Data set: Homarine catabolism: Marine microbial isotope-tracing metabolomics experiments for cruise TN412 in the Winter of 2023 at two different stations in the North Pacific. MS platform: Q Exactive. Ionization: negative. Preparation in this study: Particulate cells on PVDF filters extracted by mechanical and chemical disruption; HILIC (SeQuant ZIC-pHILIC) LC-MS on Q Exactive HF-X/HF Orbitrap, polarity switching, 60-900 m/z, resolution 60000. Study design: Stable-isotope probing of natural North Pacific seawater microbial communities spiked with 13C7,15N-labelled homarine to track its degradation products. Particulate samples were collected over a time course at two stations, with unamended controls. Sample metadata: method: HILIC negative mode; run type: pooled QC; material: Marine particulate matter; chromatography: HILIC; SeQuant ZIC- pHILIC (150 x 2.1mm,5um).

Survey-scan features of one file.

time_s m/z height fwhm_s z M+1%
985 61.001 3.8e5 16 - -
985 116.927 3.6e5 10 - -
985 177.078 2.5e5 27 - -
985 133.040 2.3e5 16 - -
985 160.051 2.3e5 17 - -
985 146.035 1.9e5 17 - -
985 173.083 1.9e5 17 - -
985 96.056 1.6e5 34 - -
985 94.029 1.6e5 20 - -
985 120.019 1.5e5 23 - -
985 110.043 1.4e5 23 - -
985 216.089 1.3e5 18 - -
985 201.078 1.2e5 17 - -
985 139.050 1.1e5 50 - -
985 203.093 1.1e5 13 - -
985 225.089 1.1e5 16 - -
985 174.067 1.1e5 18 - -
985 164.082 1.0e5 26 - -
985 191.057 8.9e4 21 - -
985 126.030 8.3e4 11 - -
985 92.032 7.9e4 30 - -
985 205.073 7.4e4 19 - -
985 199.062 7.0e4 15 - -
985 230.105 6.8e4 18 - -
985 180.077 6.7e4 18 - -
985 149.054 6.6e4 19 - -
985 196.062 6.4e4 23 - -
985 211.073 6.4e4 15 - -
985 232.084 6.0e4 13 - -
985 107.060 5.7e4 11 - -
985 96.044 5.5e4 14 - -
985 217.084 5.4e4 9 - -
985 241.084 5.0e4 60 - -
985 71.013 4.8e4 49 - -
985 242.105 4.7e4 23 - -
985 96.032 4.7e4 8 - -
985 116.034 4.2e4 38 - -
985 172.070 4.1e4 14 - -
986 174.078 9.5e4 11 - -
986 147.056 6.3e4 46 - -
986 256.911 6.0e4 9 - -
986 190.062 5.3e4 18 - -
986 177.041 5.2e4 21 - -
986 93.020 5.1e4 6 - -
986 153.066 4.5e4 13 - -
988 125.035 2.3e5 27 - -
988 140.046 1.4e5 26 - -
988 73.016 7.9e4 23 - -
988 110.024 7.2e4 27 - -
988 117.020 6.4e4 6 - -
988 185.046 5.7e4 32 - -
988 122.071 5.4e4 39 - -
988 141.066 5.0e4 27 - -
988 203.057 4.4e4 32 - -
989 75.993 1.5e5 71 - -
989 61.036 7.7e4 24 - -
989 84.044 5.3e4 48 - -
989 168.077 4.7e4 7 - -
989 246.100 4.4e4 12 - -
990 61.001 2.6e5 5 - -
990 169.051 7.7e4 20 - -
991 138.019 5.4e4 49 - -
991 99.925 4.8e4 11 - -
991 247.912 4.8e4 11 - -
992 117.928 8.3e4 13 - -
994 166.054 1.7e5 218 - -
994 346.877 5.6e4 45 - -
994 188.094 4.9e4 71 - -
997 107.024 3.3e5 39 - -
997 93.008 3.1e5 49 - -
997 138.066 2.3e5 52 - -
997 73.028 1.5e5 29 - -
997 114.019 1.2e5 25 - -
997 155.035 7.1e4 31 - -
997 172.070 4.5e4 16 - -
998 99.019 2.0e5 30 - -
998 117.020 1.1e5 5 - -
998 253.903 4.4e4 7 - -
998 96.019 4.2e4 6 - -
998 217.073 4.1e4 10 - -
998 229.084 4.1e4 14 - -
999 142.962 4.6e4 35 - -
999 157.011 4.3e4 22 - -
1001 61.017 2.8e5 5 - -
1002 80.964 3.9e5 4 - -
1002 115.014 4.8e4 38 - -
1003 104.024 9.0e4 11 - -
1004 98.035 1.2e5 5 - -
1004 265.910 4.6e4 13 - -
1004 137.071 4.2e4 35 - -
1005 61.017 3.4e5 14 - -
1005 76.003 9.2e4 37 - -
1005 167.057 5.3e4 49 - -
1005 264.899 4.3e4 12 - -
1006 219.088 4.6e4 18 - -
1007 61.027 6.3e4 29 - -
1007 171.138 4.6e4 29 - -
1007 247.912 4.5e4 7 - -
1008 61.004 5.6e4 8 - -
1008 144.974 5.4e4 31 - -
1008 146.046 4.9e4 12 - -
1009 289.897 4.1e4 27 - -
1010 115.075 1.8e5 54 - -
1011 148.062 5.1e4 49 - -
1013 80.964 4.5e5 12 - -
1013 98.966 7.6e4 14 - -
1013 190.974 4.2e4 16 - -
1014 85.040 4.5e4 34 - -
1015 190.918 4.2e4 40 - -
1017 160.062 9.2e4 12 - -
1018 121.051 4.6e5 12 - -
1018 188.057 8.7e4 66 - -
1018 107.037 6.9e4 28 - -
1018 165.041 4.9e4 46 - -
1018 232.084 4.7e4 7 - -
1018 203.057 4.5e4 13 - -
1019 61.027 8.1e4 18 - -
1020 137.054 4.7e4 52 - -
1020 149.035 4.6e4 34 - -
1021 75.993 2.0e5 303 - -
1021 289.897 5.2e4 8 - -
1021 132.039 4.4e4 53 - -
1022 194.905 7.8e4 54 - -
1022 101.035 5.4e4 29 - -
1022 114.933 5.2e4 29 - -
1022 129.055 4.4e4 19 - -
1023 117.928 1.2e5 32 - -
1023 118.926 5.3e4 14 - -
1023 171.138 4.6e4 31 - -
1023 304.921 4.2e4 31 - -
1024 112.984 4.7e4 58 - -
1027 98.966 5.4e4 11 - -
1027 123.030 4.8e4 30 - -
1027 99.055 4.5e4 55 - -
1028 135.019 7.7e4 11 - -
1028 134.894 6.5e4 53 - -
1028 85.040 5.1e4 8 - -
1028 203.057 4.7e4 14 - -
1028 72.992 4.7e4 24 - -
1028 97.003 4.3e4 19 - -
1028 182.047 4.2e4 7 - -
1029 61.037 4.6e4 11 - -
1030 107.043 4.6e5 22 - -
1030 90.009 4.0e5 23 - -
1030 100.039 1.1e5 22 - -
1030 137.046 1.0e5 18 - -
1030 84.027 9.9e4 9 - -
1030 228.089 9.1e4 11 - -
1030 94.004 9.0e4 8 - -
1030 104.024 8.8e4 20 - -
1030 146.054 8.5e4 17 - -
1030 107.037 8.4e4 8 - -
1030 153.030 7.0e4 5 - -
1030 141.066 6.0e4 27 - -
1030 232.084 5.6e4 12 - -
1030 78.918 5.3e4 22 - -
1030 146.046 5.0e4 16 - -
1030 92.013 5.0e4 14 - -
1030 237.089 4.9e4 26 - -
1030 199.073 4.9e4 17 - -
1030 119.035 4.8e4 49 - -
1030 164.065 4.7e4 41 - -
1030 219.088 4.6e4 10 - -
1030 116.034 4.4e4 17 - -
1030 207.088 4.2e4 11 - -
1031 150.066 4.0e5 22 - -
1031 167.057 4.5e4 12 - -
1031 115.050 4.1e4 38 - -
1032 76.987 3.4e5 8 - -
1032 93.045 6.5e4 16 - -
1032 230.105 6.1e4 51 - -
1034 61.017 2.2e5 10 - -
1035 61.001 2.2e5 7 - -
1035 147.056 6.1e4 19 - -
1035 98.966 6.0e4 10 - -
1035 100.003 5.1e4 18 - -
1035 168.041 4.5e4 11 - -
1037 82.029 4.3e5 4 - -
1037 84.044 5.2e4 21 - -
1038 117.020 9.7e4 21 - -
1038 112.051 5.0e4 9 - -
1040 61.001 4.0e5 20 - -
1040 135.067 9.2e4 21 - -
1040 180.077 5.2e4 19 - -
1041 289.897 6.1e4 26 - -
1042 140.965 2.1e5 151 - -
1047 190.974 5.0e4 75 - -
1047 61.005 4.6e4 16 - -
1047 211.917 4.4e4 16 - -
1048 209.009 2.6e5 11 1 10
1048 165.019 1.1e5 11 - -
1048 245.914 4.4e4 13 - -
1049 215.010 6.0e4 28 - -
1050 247.912 5.2e4 55 - -
1053 156.942 2.4e5 128 - -
1053 203.929 5.1e4 21 - -
1055 214.081 1.1e5 23 - -
1057 96.959 4.0e5 5 - -
1059 118.926 5.8e4 19 - -
1060 107.037 5.5e4 18 - -
1060 73.016 4.1e4 6 - -
1061 117.928 2.0e5 14 - -
1062 99.925 7.3e4 18 - -
1063 194.905 1.5e5 12 - -
1063 114.933 8.3e4 14 - -
1064 134.894 1.0e5 13 - -
1064 61.027 6.8e4 24 - -
1064 61.004 4.4e4 7 - -
1065 71.013 4.2e4 11 - -
1066 61.017 3.9e5 6 - -
1066 211.912 5.0e4 13 - -
1066 174.940 4.4e4 38 - -
1066 158.035 4.3e4 13 - -
1069 262.908 7.7e4 81 - -
1069 117.020 5.7e4 15 - -
1073 61.027 7.1e4 9 - -
1074 180.958 2.0e5 414 - -
1074 76.987 1.6e5 4 - -
1077 207.088 4.5e4 9 - -
1079 96.959 4.3e5 64 - -
1079 188.939 6.3e4 37 - -
1079 142.962 4.4e4 9 - -
1080 100.985 2.2e5 432 - -
1080 246.930 1.0e5 122 - -
1080 339.871 4.8e4 31 - -
1081 122.967 1.1e5 22 - -
1081 228.932 5.9e4 25 - -
1082 61.001 1.9e5 5 - -
1082 112.936 1.8e5 14 - -
1083 162.959 1.0e5 98 - -
1083 117.020 6.0e4 10 - -
1083 166.957 4.6e4 44 - -
1086 214.081 1.5e5 64 - -
1086 155.035 4.9e4 6 - -
1086 162.030 4.7e4 16 - -
1086 222.930 4.1e4 9 - -
1087 304.921 5.3e4 52 - -
1087 306.885 5.2e4 6 - -
1088 61.036 7.0e4 96 - -
1088 289.897 5.5e4 6 - -
1088 245.914 5.0e4 7 - -
1088 312.902 4.8e4 96 - -
1088 141.965 4.7e4 73 - -
1089 135.944 3.3e5 69 - -
1089 117.045 6.3e4 14 - -
1089 147.056 4.1e4 10 - -
1090 109.941 6.2e4 30 - -
1090 203.928 5.4e4 20 - -
1090 85.040 4.4e4 31 - -
1090 174.974 4.2e4 7 - -
1090 119.035 4.2e4 18 - -
1091 137.940 1.7e5 37 - -
1091 174.940 4.2e4 21 - -
1091 171.138 4.1e4 22 - -
1092 117.020 8.4e4 11 - -
1092 137.054 4.5e4 14 - -
1095 122.071 4.4e4 37 - -
1096 80.964 4.6e5 90 - -
1096 61.017 3.2e5 14 - -
1096 210.059 9.1e4 21 - -
1096 87.019 6.3e4 23 - -
1096 78.918 5.2e4 96 - -
1096 71.013 5.0e4 20 - -
1096 412.849 4.4e4 24 - -
1097 61.027 7.2e4 36 - -
1097 164.939 4.3e4 55 - -
1098 286.889 6.6e4 18 - -
1099 61.001 3.8e5 27 - -
1099 61.017 2.8e5 4 - -
1099 180.077 4.7e4 18 - -
1099 155.035 4.3e4 29 - -
1100 264.899 4.2e4 7 - -
1101 76.987 2.4e5 6 - -
1101 76.003 9.3e4 23 - -
1101 73.016 7.0e4 13 - -
1101 107.037 6.8e4 37 - -
1101 185.046 4.5e4 9 - -
1101 166.957 4.4e4 14 - -
1101 157.011 4.1e4 19 - -
1102 61.004 6.1e4 8 - -
1102 314.882 4.6e4 21 - -
1103 196.062 6.2e4 70 - -
1103 211.073 4.6e4 23 - -
1103 116.034 4.5e4 27 - -
1104 97.003 5.5e4 10 - -
1105 230.105 4.4e4 28 - -
1106 137.940 1.3e5 33 - -
1106 108.039 8.4e4 45 - -
1106 253.903 6.5e4 78 - -
1109 169.097 4.3e4 26 - -
1111 61.998 1.0e5 195 - -
1113 145.097 1.0e5 17 - -
1113 190.918 5.4e4 9 - -
1113 144.975 4.2e4 14 - -
1114 61.017 3.1e5 14 - -
1114 184.937 5.8e4 64 - -
1114 126.030 5.6e4 8 - -
1115 61.001 2.1e5 6 - -
1115 190.073 1.1e5 12 - -
1115 174.067 1.0e5 13 - -
1115 201.078 9.0e4 10 - -
1115 95.060 6.3e4 10 - -
1115 171.138 4.9e4 29 - -
1115 188.094 4.8e4 9 - -
1115 149.035 4.7e4 36 - -
1115 218.068 4.6e4 7 - -
1115 255.100 4.2e4 35 - -
1116 172.976 1.2e5 131 - -
1116 338.896 6.3e4 39 - -
1116 176.046 6.2e4 8 - -
1116 147.056 6.2e4 10 - -
1116 180.077 5.0e4 10 - -
1116 84.044 4.9e4 62 - -
1116 155.045 4.8e4 7 - -
1116 125.071 4.6e4 18 - -
1116 237.089 4.4e4 11 - -
1116 96.976 4.2e4 9 - -
1116 135.038 4.2e4 9 - -
1116 172.051 4.1e4 16 - -
1116 148.062 4.1e4 12 - -
1117 319.875 4.8e4 20 - -
1117 297.885 4.4e4 38 - -
1117 312.902 4.6e4 16 - -
1117 192.077 4.6e4 10 - -
1117 241.084 4.5e4 27 - -
1117 218.105 4.2e4 7 - -
1118 117.020 7.6e4 15 - -
1118 168.077 4.1e4 9 - -
1119 115.075 2.2e5 98 - -
1119 132.983 1.9e5 321 - -
1119 314.881 4.9e4 7 - -
1120 165.041 4.5e4 20 - -
1121 85.003 4.7e4 15 - -
1122 99.925 4.1e4 18 - -
1123 228.932 5.6e4 24 - -
1123 245.914 4.2e4 7 - -
1124 92.049 1.2e5 98 - -
1124 214.080 1.1e5 85 - -
1124 114.933 5.3e4 12 - -
1125 140.965 2.1e5 139 - -
1125 61.005 5.2e4 12 - -
1126 265.910 5.8e4 27 - -
1127 76.990 1.9e5 372 - -
1127 112.998 4.3e4 58 - -
1129 214.933 9.9e4 60 - -
1130 289.897 5.7e4 16 - -
1130 312.902 4.3e4 19 - -
1130 182.955 4.1e4 7 - -
1130 149.035 4.1e4 6 - -
1131 129.030 5.4e4 22 - -
1131 222.930 4.9e4 35 - -
1131 61.037 4.4e4 15 - -
1132 150.959 4.7e4 33 - -
1132 61.017 3.2e5 11 - -
1132 119.024 1.4e5 11 - -
1132 157.011 5.7e4 31 - -
1132 119.035 5.5e4 34 - -
1132 129.055 4.8e4 28 - -
1132 203.057 4.7e4 29 - -
1133 94.029 1.3e5 8 - -
1136 147.056 6.2e4 17 - -
1136 203.928 5.4e4 7 - -
1136 172.051 4.7e4 12 - -
1136 211.073 4.3e4 21 - -
1137 141.001 8.3e4 113 - -
1138 225.089 6.9e4 24 - -
1138 148.062 5.4e4 19 - -
1138 182.056 4.6e4 36 - -
1139 135.067 8.4e4 19 - -
1139 272.924 7.5e4 19 - -
1139 236.915 6.5e4 52 - -
1139 166.957 4.7e4 27 - -
1139 218.068 4.5e4 26 - -
1140 107.024 4.3e5 21 - -
1140 111.055 2.8e5 94 - -
1140 138.066 2.6e5 34 - -
1140 134.071 1.4e5 31 - -
1140 216.089 1.4e5 26 - -
1140 114.019 1.2e5 29 - -
1140 191.057 7.4e4 26 - -
1140 176.082 7.2e4 23 - -
1140 176.057 6.7e4 28 - -
1140 162.030 6.6e4 12 - -
1140 72.992 6.1e4 74 - -
1140 220.084 5.3e4 28 - -
1140 155.035 5.2e4 23 - -
1140 247.912 4.8e4 46 - -
1140 241.084 4.6e4 12 - -
1140 123.030 4.2e4 35 - -
1142 61.001 1.9e5 14 - -
1142 213.074 1.2e5 8 - -
1143 61.017 4.1e5 16 - -
1143 300.854 8.6e4 15 - -
1145 61.001 4.1e5 52 - -
1145 78.958 1.9e5 13 - -
1145 190.974 4.6e4 32 - -
1146 176.046 5.6e4 29 - -
1146 121.059 4.8e4 23 - -
1146 260.861 4.7e4 13 - -
1146 240.896 4.7e4 5 - -
